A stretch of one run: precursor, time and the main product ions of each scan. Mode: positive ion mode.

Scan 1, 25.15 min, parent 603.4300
135.0415;88
145.0883;93
149.0668;94
161.0657;118
163.1073;195
173.0927;92
175.0955;100
189.1785;107
203.1333;82
239.1846;149
240.1729;165
247.1712;134
263.1821;188
265.2188;595
267.1926;87
271.1852;133
272.2580;96
289.2184;178
290.2346;207
313.2577;155
314.2285;138
319.2543;170
320.2463;118
321.2314;151
328.2348;111
339.2737;114
340.2754;94
341.2853;199
345.2506;553
346.2523;999
347.2199;189
528.5144;164
529.4785;209
546.5809;118
547.5017;193
585.4680;211

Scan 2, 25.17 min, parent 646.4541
132.0520;999
184.0193;222
270.2784;47
298.3019;49
307.3324;47
321.2234;71
341.2949;87
342.3820;54
392.3342;61
405.2833;77
420.3583;53
424.3260;67
437.3485;76
461.4602;47
485.1379;59
503.2655;316
505.4432;85
515.3083;58
516.5001;51
548.4689;57
563.8481;46
572.0182;54
573.3877;133
577.5045;44
586.4963;83
589.5090;50
590.4171;369
591.4938;98
601.5024;46
610.6422;144
611.6015;242
616.4932;50
627.4839;174
628.5095;875
629.4257;534
637.5982;169

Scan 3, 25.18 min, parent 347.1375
197.0348;205
215.0453;45
291.0760;999
347.1383;417

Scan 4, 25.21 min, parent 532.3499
245.1991;15
267.9722;22
286.2707;18
289.3550;21
291.2139;32
298.2458;14
304.3246;15
309.2892;19
389.3480;17
391.2825;80
411.4087;18
417.2982;17
418.3353;31
419.2286;13
420.2624;48
433.2523;15
443.4188;20
463.4171;14
472.3240;24
473.4194;55
474.3329;164
475.2973;217
476.2888;999
477.4219;48
486.4833;27
487.5215;19
489.4226;22
491.3657;13
495.4372;19
496.4264;29
497.3559;90
504.4854;18
513.4855;60
514.4163;279
515.4709;189
523.6649;19

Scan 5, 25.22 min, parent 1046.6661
302.3040;294
383.1703;258
498.3077;245
625.6235;197
638.5923;193
647.3886;320
710.0073;394
717.6769;202
733.9365;313
735.4861;263
753.6079;195
765.4503;202
777.7098;258
829.4469;217
862.8586;254
871.5934;428
899.4362;247
903.5391;246
906.5172;227
917.5632;269
927.5853;332
931.7642;219
934.3998;307
952.5172;283
955.7095;212
962.6642;208
971.4199;246
972.5795;595
973.6671;803
1002.0714;320
1002.7240;214
1010.9953;375
1011.7396;764
1028.1667;999
1028.9181;429
1029.6660;711

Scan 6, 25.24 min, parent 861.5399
90.9525;41
133.0851;242
152.1259;50
184.0717;999
185.0767;129
207.9948;67
219.9822;51
277.0930;45
312.1461;46
371.9274;51
473.0033;38
591.5660;50
610.0704;43
655.3892;52
780.0177;55

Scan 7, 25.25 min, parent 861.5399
183.9788;27
265.1866;12
309.2275;19
341.4046;23
342.2768;21
353.2089;16
385.2492;18
386.3425;25
486.3217;12
508.3312;25
509.3231;37
510.4407;14
523.2761;14
591.5314;13
592.3851;28
599.5355;14
600.5850;12
601.5349;398
605.4908;14
623.3829;19
676.6495;92
703.5421;19
720.5487;14
743.5107;13
756.6274;15
774.4529;20
800.6622;32
801.6127;79
807.6719;16
815.6230;11
825.5944;61
826.5181;12
831.3733;11
843.6055;428
844.6631;999
845.7729;17

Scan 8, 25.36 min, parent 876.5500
184.0315;54
524.5436;131
527.3522;30
575.5300;32
577.6345;227
583.3607;29
584.4293;87
594.4140;29
600.4349;34
601.6011;146
603.6139;128
605.7310;26
615.5267;32
616.6154;51
648.4414;34
658.6895;37
662.4796;27
677.4733;24
691.6567;153
732.6609;33
735.4623;49
740.6597;31
747.5601;30
764.4603;31
788.7746;32
789.5262;40
816.6259;47
817.6378;53
820.5862;125
822.6467;52
838.5620;44
840.6711;199
841.6304;71
842.6460;65
858.5755;999
859.5853;153

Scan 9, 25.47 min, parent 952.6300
600.4037;26
601.3901;34
692.4787;11
693.3154;10
709.3356;14
710.4062;93
711.4360;152
748.3699;58
749.4474;92
765.5027;66
766.4621;319
767.4466;618
804.6046;83
805.5864;236
821.7417;42
822.6353;372
823.5154;999
824.3544;10
843.4620;12
860.6027;17
861.6319;92
862.5320;10
878.7445;55
879.5820;168
899.7302;19
917.7243;156
934.6099;42
935.7171;30

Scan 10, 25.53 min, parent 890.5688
184.0467;57
283.0653;68
286.9813;99
408.2953;29
496.4607;48
505.2440;141
506.3149;133
548.5381;56
566.5929;38
609.4994;122
625.4061;39
629.5840;44
630.6573;117
631.6238;178
632.5811;37
637.2772;33
649.0633;42
649.6652;55
672.6022;36
705.5138;220
743.5503;33
761.3141;125
799.5156;59
817.5819;43
831.4995;52
834.5878;204
835.6951;29
846.5945;33
854.7505;82
855.6343;126
861.7795;39
862.6083;28
872.5860;999
873.4388;144
874.0770;31
881.9349;43

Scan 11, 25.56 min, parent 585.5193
131.0871;55
143.0099;38
145.0374;37
155.0892;40
157.0485;70
159.0560;51
169.0643;55
171.0760;80
173.0650;40
183.0691;42
185.0742;67
187.0441;60
189.0951;38
199.0991;46
201.0985;56
203.1088;283
213.0843;70
225.1817;95
227.1477;36
241.1105;74
263.2357;66
269.1841;999
271.1893;147
281.1962;246
287.1925;214
297.1324;552
298.1310;573
299.2573;204
343.2116;62
345.1834;50
353.2639;114
395.3266;34
421.3671;36
529.3240;179
567.4257;131
568.4085;42

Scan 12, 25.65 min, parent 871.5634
97.1006;42
184.0718;999
185.0749;147
203.0498;40
233.1522;107
259.1671;55
260.8599;47
261.0354;65
265.0101;62
266.1643;41
269.2250;51
283.0167;916
295.2386;63
303.2292;47
313.2487;52
329.2429;39
363.2403;43
369.2770;104
392.8683;36
419.2539;196
475.3194;105
488.1628;45
589.5172;120
611.5385;287
667.2392;45
682.2348;37

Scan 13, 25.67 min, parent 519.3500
255.1105;11
256.1163;15
331.1433;133
332.1465;260
333.1494;110
350.1590;12
387.2052;295
388.2085;999
389.2117;637
402.2234;16
405.2157;84
406.2190;286
407.2219;198
419.2294;27
436.3415;14
443.2673;70
444.2707;423
445.2742;383
461.2781;29
462.2811;288
463.2852;261
472.3713;12
483.3783;23
500.3301;20
501.3381;19
519.3508;115

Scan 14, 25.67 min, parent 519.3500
388.2306;27
405.2316;13
406.2413;47
407.2465;15
443.3084;20
444.3013;128
445.2984;48
461.3969;153
462.3086;999
463.2323;357
463.8559;13
500.3510;75
501.3355;30

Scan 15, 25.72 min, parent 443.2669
298.3367;18
331.1377;21
386.3797;22
387.2033;999
388.1593;36
425.3046;44
426.2963;11

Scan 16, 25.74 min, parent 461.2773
331.1202;29
355.1958;14
387.1916;243
405.1909;999
405.8454;42
425.2838;29
443.2439;213

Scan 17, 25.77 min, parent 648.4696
132.0908;107
183.9746;231
209.1023;59
255.1506;51
270.1788;90
291.1577;79
304.1318;63
310.2958;53
339.3003;198
364.2612;63
367.1313;82
392.3871;105
427.3821;51
505.1845;65
507.4176;67
510.3640;81
511.3006;67
543.6196;77
550.4601;124
561.4265;102
562.6756;51
575.4460;80
578.0815;63
588.4178;66
592.3605;325
593.3315;79
602.3870;82
612.4099;146
613.3490;258
618.5500;101
619.3981;54
629.5536;122
630.5007;999
631.4241;940
632.6066;104
639.3795;54

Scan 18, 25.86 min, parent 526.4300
195.1366;174
196.1398;116
270.2771;266
271.2805;304
272.2835;30
281.1725;51
282.1761;58
324.2148;26
325.2175;32
342.2249;70
343.2283;101
507.4204;629
508.4233;147
526.4337;999

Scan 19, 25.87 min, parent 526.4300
195.1004;30
270.2730;147
271.2770;182
281.1556;31
282.1618;34
342.2230;29
343.2277;41
507.4723;999
508.4644;220

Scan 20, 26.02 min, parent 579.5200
121.1151;23
123.0365;26
135.0464;52
136.0738;30
137.0935;35
149.1049;37
151.1111;31
165.0841;24
221.1406;32
222.2682;25
237.2019;46
238.2819;35
239.2042;204
240.2144;219
241.1851;69
247.2253;73
248.2302;94
249.2089;40
265.2191;325
266.2516;425
267.2491;197
270.2752;999
271.3108;25
291.2022;27
292.2082;28
321.3286;63
322.2984;114
323.3392;58
337.2240;55
504.5087;61
505.5282;121
522.6552;24
523.4851;141
561.4345;168
562.4890;384
570.8972;32

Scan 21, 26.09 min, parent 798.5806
184.0685;52
313.2251;23
327.2976;15
407.2158;22
435.3522;14
459.2547;172
460.2504;166
599.5161;999
600.3930;18
613.5256;625
614.2909;29
657.5624;42
697.5417;16
700.6402;24
742.5002;16
762.5128;19
780.5599;261
781.5868;23

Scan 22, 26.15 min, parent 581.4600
141.0535;11
209.1162;6
237.1101;27
238.1133;9
270.2770;559
271.2804;352
281.1358;20
282.1405;11
337.1982;34
338.2015;25
371.0433;27
469.2498;7
525.3107;8
525.3922;7
562.4412;18
563.4453;63
581.4561;999

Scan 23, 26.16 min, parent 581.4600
237.1187;16
270.2823;999
271.2660;688
272.1227;22
281.1210;17
337.1774;69
338.1949;42
371.0486;137
469.3195;11
524.4296;12
525.3221;116
562.4993;95
563.4915;378
564.4619;15

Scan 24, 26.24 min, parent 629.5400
171.0508;11
203.1231;35
204.1335;27
269.1702;50
270.1765;65
271.1815;26
287.1865;12
288.2192;11
340.3151;13
341.2916;691
342.2667;999
343.2585;407
344.1982;30
345.2354;21
395.2785;12
396.2914;21
611.4733;14
612.3860;15

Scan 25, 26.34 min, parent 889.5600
119.0848;77
162.0222;56
184.0719;999
190.1715;60
217.0384;65
236.1311;70
269.2233;138
270.2288;156
287.2324;89
288.2378;94
341.3014;248
342.3052;340
343.3098;127
344.2621;110
345.2706;94
363.8804;69
431.1528;62
437.0196;62
479.9645;65
622.5137;83
830.8389;57
830.9319;57
854.6848;88

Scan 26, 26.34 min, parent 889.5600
269.1904;16
270.2612;23
341.3178;31
342.2821;34
343.2535;43
344.2636;29
345.2380;16
505.2033;15
565.3574;10
627.5835;194
628.5981;305
629.5867;999
833.5335;12
853.6285;10
860.5868;22
871.5934;101
872.5704;17

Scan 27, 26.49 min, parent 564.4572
270.2650;314
271.2797;6
288.3025;6
321.1757;74
382.2592;11
546.4839;149
547.4096;11
564.4594;999

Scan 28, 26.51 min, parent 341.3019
81.0782;137
83.1192;77
85.1204;46
95.0955;169
97.0995;159
99.0892;21
109.0836;127
111.1008;95
121.0327;17
123.1003;129
125.1086;33
135.0792;23
137.0762;81
139.1161;17
149.0974;23
151.0951;39
153.0851;16
164.0915;60
165.1383;52
167.1630;15
177.1172;127
178.1136;43
179.1511;26
193.1688;20
215.1635;17
247.2368;35
248.2128;26
249.2294;90
265.2378;61
266.2536;56
267.2350;353
284.1651;554
285.2154;999
322.2521;17
323.2523;56
325.3062;28

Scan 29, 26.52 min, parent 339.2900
81.0956;89
83.1037;49
95.0815;122
97.0760;76
107.0318;25
109.0678;97
111.1454;33
121.0400;105
123.0564;54
125.0600;35
135.0713;150
137.0490;42
139.1180;24
149.0712;95
151.0902;61
153.1611;32
161.0534;27
163.0875;74
165.1055;57
167.0903;29
174.0325;38
175.1272;36
177.1426;59
191.1022;39
227.1881;24
247.2092;325
265.2221;644
281.1191;59
282.1479;108
283.1287;999
303.2348;53
311.3198;28
321.2394;291
322.2598;47
323.1814;163
324.1887;138

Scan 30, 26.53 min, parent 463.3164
196.9722;50
267.2185;36
290.2110;34
337.1008;59
341.3517;34
351.2773;33
355.1649;49
389.2834;45
390.2029;40
393.2772;35
403.3043;32
406.3090;51
407.2481;439
417.4349;66
425.2800;182
427.3814;96
428.3970;40
435.3662;49
445.3557;999
446.2907;161
448.4342;39

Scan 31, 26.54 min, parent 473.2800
185.1522;52
211.0502;49
213.1832;17
298.3086;22
305.0912;103
327.2269;49
361.1536;538
373.2676;74
397.3033;12
417.2153;999
427.3143;195
435.2775;69
443.3466;22
473.2815;56

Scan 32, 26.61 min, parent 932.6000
286.9130;999
288.0067;163
348.9322;57
422.2341;71
438.4578;72
479.3163;54
525.4961;53
564.5022;54
627.4637;63
628.3761;63
640.9258;57
647.3913;46
651.5066;45
658.5489;65
668.5954;114
672.6482;141
673.4684;63
674.5234;65
691.3397;186
729.5354;111
747.5595;113
785.5109;216
791.5896;67
803.2183;182
841.4580;75
858.6779;77
859.6337;167
871.6093;50
876.6881;133
878.8905;54
888.5110;47
896.6796;93
897.6870;106
903.6141;212
914.5994;771
915.5430;112

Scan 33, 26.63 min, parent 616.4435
159.1442;48
163.1360;43
239.2208;44
253.3021;50
271.2991;54
285.2826;45
298.3379;277
316.2762;45
327.2484;284
328.2922;151
329.2603;75
331.2307;55
332.1957;47
341.2683;504
342.3443;399
345.2663;152
346.3063;65
359.2196;80
396.3881;54
459.3099;100
460.3781;73
490.8387;63
529.4070;79
543.3890;54
556.3974;81
560.4117;155
570.4416;88
572.1879;44
573.4825;142
580.4144;91
581.3670;286
589.4165;70
598.3976;951
599.4003;999
607.6103;318
608.5670;43

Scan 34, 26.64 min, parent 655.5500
143.0520;211
145.0468;308
157.0597;228
159.0941;295
171.0727;371
172.0410;169
173.1500;341
185.1057;342
186.1161;191
187.0907;176
197.0822;166
199.1154;275
201.1273;329
202.1286;211
213.1217;345
214.1441;240
267.2514;353
268.2403;280
296.2582;173
313.2425;238
314.3075;205
341.2986;829
342.3041;880
343.2716;204
352.2794;212
369.2757;757
370.2878;999
371.2962;389
520.4166;188
521.3846;521
529.3973;193
580.6580;212
581.4587;353
599.3885;843
637.5034;715
638.3129;416

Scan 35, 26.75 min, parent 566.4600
184.0719;7
221.1160;6
222.1184;9
265.1397;5
266.1452;10
269.2437;7
270.2768;265
271.2802;326
272.2833;161
279.1569;12
288.2873;7
298.3077;20
321.2031;46
322.2066;98
323.2090;68
324.2152;11
383.2601;7
384.2594;8
481.3723;16
510.2723;5
547.4481;11
548.4549;76
566.4642;999

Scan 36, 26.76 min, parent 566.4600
184.0526;45
269.2841;25
270.2495;517
271.2401;631
272.2386;365
279.0921;128
288.2411;36
298.2591;112
316.3233;26
321.1663;61
322.1863;113
323.1674;132
324.1758;46
341.3767;52
342.2395;154
440.2285;65
481.3657;121
506.3917;40
510.3563;119
511.3030;31
523.4228;68
547.7302;46
548.4448;999
549.3705;137

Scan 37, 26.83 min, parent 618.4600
184.0252;68
265.2245;56
269.1672;29
270.2766;28
279.2701;94
291.2347;35
299.3157;26
334.1932;25
339.2593;24
341.2305;79
342.2957;83
343.3116;95
344.2650;28
363.1687;53
392.1418;27
408.3720;28
419.2696;35
443.2097;24
455.4344;45
476.4103;47
484.4301;45
489.2227;73
531.2708;425
544.4342;75
545.4180;106
558.4034;41
562.2471;92
563.3839;46
572.5005;43
573.7072;31
582.4819;54
583.3896;140
600.4156;999
601.3972;493
602.2584;25
609.4564;43

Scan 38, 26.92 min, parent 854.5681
183.9837;314
259.0867;98
526.2830;120
544.3384;999
546.5227;21
570.2833;17
572.4946;17
577.5950;28
578.5654;16
579.5665;37
610.3453;21
627.5212;18
628.6383;53
653.5938;24
655.5560;315
669.0400;19
669.6636;53
713.6329;17
756.5573;52
767.6191;23
781.1458;18
793.8275;24
794.6106;95
795.5500;24
796.6782;44
798.7066;19
799.6094;24
800.9062;18
808.5038;21
818.6441;62
819.5994;39
820.6880;18
835.6446;43
836.5656;496
837.5824;226
838.5818;19

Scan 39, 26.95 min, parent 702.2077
184.0012;624
223.0665;164
286.2333;127
287.3020;138
297.0713;151
332.4094;57
339.2471;248
340.0743;87
341.1375;99
355.1201;147
364.3007;939
371.1234;452
403.3362;67
429.0921;430
441.4490;61
443.3046;57
445.1241;580
463.0839;74
517.3619;111
519.2708;106
529.3439;75
530.4507;95
561.4702;125
632.4398;71
642.0400;76
643.2679;81
646.3599;175
651.1933;71
656.4782;120
658.4299;86
665.6798;60
667.0357;882
683.6435;287
684.5627;999
685.5620;625
690.2662;100

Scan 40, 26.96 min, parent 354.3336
88.0640;573
95.1294;17
103.1245;23
109.0938;12
123.0979;11
125.0820;16
137.1158;15
175.1476;20
191.1002;20
204.2503;10
241.0553;10
249.2159;12
253.1367;10
256.1747;23
266.9811;389
269.0237;22
270.2580;11
280.1106;9
284.2569;11
284.9654;41
291.3229;41
296.2184;14
297.1263;98
298.1493;133
299.1302;16
308.3558;16
309.2778;120
310.3481;10
312.2108;18
319.2652;11
325.1779;9
326.2743;47
336.2575;165
337.2722;120
339.1064;53
354.3290;999

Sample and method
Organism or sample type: Homo sapiens
Acquired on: LTQ Orbitrap Velos
Preparation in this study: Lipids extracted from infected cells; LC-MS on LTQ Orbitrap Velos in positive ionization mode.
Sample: material: cells; treatment: mock infection; strain: 2B4; dose: MOI 5; method: lipidomics, positive ionization, LTQ Orbitrap Velos; time: 0 h post-infection
Data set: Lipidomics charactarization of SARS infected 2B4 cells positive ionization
